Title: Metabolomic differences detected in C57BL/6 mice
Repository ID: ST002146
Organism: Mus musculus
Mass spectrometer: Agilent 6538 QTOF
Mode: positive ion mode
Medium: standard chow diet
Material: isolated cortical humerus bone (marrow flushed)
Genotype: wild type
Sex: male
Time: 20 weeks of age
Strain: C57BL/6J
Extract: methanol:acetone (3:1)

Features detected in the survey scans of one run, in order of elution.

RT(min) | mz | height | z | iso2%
3.00 | 633.814 | 1.7e3 | - | -
3.00 | 396.897 | 1.3e3 | - | -
3.00 | 331.204 | 1.2e3 | - | -
3.02 | 147.087 | 6.6e3 | - | -
3.02 | 217.103 | 5.8e3 | - | -
3.02 | 562.360 | 5.5e3 | - | -
3.02 | 501.294 | 4.7e3 | - | -
3.02 | 428.105 | 4.2e3 | - | -
3.02 | 444.075 | 3.6e3 | - | -
3.02 | 592.357 | 3.4e3 | 1 | -
3.02 | 192.941 | 3.1e3 | - | -
3.02 | 1095.630 | 2.9e3 | - | -
3.02 | 555.847 | 2.9e3 | - | -
3.02 | 493.306 | 1.5e3 | - | -
3.02 | 580.843 | 1.4e3 | - | -
3.05 | 627.308 | 6.1e3 | - | -
3.05 | 642.062 | 4.0e3 | - | -
3.05 | 1081.614 | 3.3e3 | 1 | -
3.05 | 543.064 | 3.2e3 | - | -
3.05 | 532.861 | 2.8e3 | - | -
3.05 | 617.340 | 2.7e3 | 2 | -
3.05 | 345.081 | 2.6e3 | - | -
3.05 | 710.042 | 2.4e3 | - | -
3.05 | 481.879 | 2.0e3 | - | -
3.05 | 513.074 | 2.0e3 | - | -
3.05 | 614.862 | 1.6e3 | - | -
3.05 | 995.570 | 1.0e3 | - | -
3.07 | 541.105 | 7.5e3 | 1 | -
3.07 | 589.314 | 6.3e3 | - | -
3.07 | 244.072 | 5.7e3 | - | -
3.07 | 563.845 | 5.5e3 | - | -
3.07 | 470.149 | 5.1e3 | - | -
3.07 | 399.186 | 4.2e3 | - | -
3.07 | 463.184 | 4.0e3 | - | -
3.07 | 527.096 | 3.6e3 | - | -
3.07 | 486.126 | 3.5e3 | - | -
3.07 | 1065.641 | 2.8e3 | 1 | -
3.07 | 153.116 | 2.7e3 | - | -
3.07 | 625.324 | 2.4e3 | - | -
3.07 | 413.205 | 2.3e3 | - | -
3.07 | 530.062 | 2.0e3 | - | -
3.07 | 554.110 | 1.8e3 | - | -
3.07 | 555.125 | 1.7e3 | - | -
3.07 | 538.132 | 1.4e3 | - | -
3.09 | 540.094 | 7.0e3 | - | -
3.09 | 459.270 | 5.7e3 | - | -
3.09 | 677.081 | 3.0e3 | - | -
3.09 | 693.056 | 2.8e3 | - | -
3.09 | 471.092 | 2.8e3 | - | -
3.09 | 617.850 | 2.6e3 | - | -
3.09 | 474.108 | 2.6e3 | - | -
3.09 | 525.118 | 2.5e3 | - | -
3.09 | 554.814 | 2.4e3 | - | -
3.09 | 697.347 | 2.4e3 | - | -
3.09 | 469.131 | 2.3e3 | - | -
3.09 | 175.118 | 2.3e3 | - | -
3.09 | 514.091 | 2.1e3 | - | -
3.09 | 335.159 | 1.5e3 | - | -
3.11 | 524.122 | 8.4e3 | - | -
3.11 | 719.330 | 5.1e3 | 1 | -
3.11 | 592.103 | 4.8e3 | 1 | -
3.11 | 705.314 | 4.7e3 | 1 | -
3.11 | 609.098 | 3.9e3 | - | -
3.11 | 473.109 | 3.8e3 | - | -
3.11 | 509.323 | 3.8e3 | 2 | -
3.11 | 721.280 | 3.7e3 | - | -
3.11 | 510.100 | 3.5e3 | - | -
3.11 | 676.068 | 3.5e3 | - | -
3.11 | 735.302 | 3.3e3 | - | -
3.11 | 1012.685 | 2.9e3 | 1 | -
3.11 | 429.113 | 2.8e3 | - | -
3.11 | 345.087 | 2.7e3 | - | -
3.11 | 539.076 | 2.6e3 | - | -
3.11 | 402.145 | 2.5e3 | - | -
3.11 | 707.273 | 2.3e3 | - | -
3.11 | 116.102 | 2.3e3 | - | -
3.11 | 694.402 | 2.3e3 | 2 | -
3.11 | 394.234 | 2.1e3 | - | -
3.11 | 597.336 | 2.1e3 | - | -
3.11 | 745.067 | 1.7e3 | - | -
3.11 | 804.296 | 1.7e3 | - | -
3.11 | 789.374 | 1.6e3 | - | -
3.11 | 355.121 | 1.2e3 | - | -
3.11 | 328.910 | 1.2e3 | - | -
3.14 | 549.241 | 8.1e3 | - | -
3.14 | 523.103 | 6.3e3 | - | -
3.14 | 315.094 | 6.3e3 | - | -
3.14 | 441.104 | 4.7e3 | - | -
3.14 | 411.115 | 4.5e3 | - | -
3.14 | 608.077 | 4.3e3 | - | -
3.14 | 575.116 | 3.8e3 | 1 | -
3.14 | 493.113 | 3.6e3 | - | -
3.14 | 609.089 | 3.5e3 | - | -
3.14 | 591.088 | 3.1e3 | - | -
3.14 | 503.235 | 3.1e3 | - | -
3.14 | 660.094 | 3.0e3 | - | -
3.14 | 580.340 | 2.8e3 | - | -
3.14 | 515.361 | 2.8e3 | - | -
3.14 | 369.138 | 2.7e3 | - | -
3.14 | 565.217 | 2.4e3 | - | -
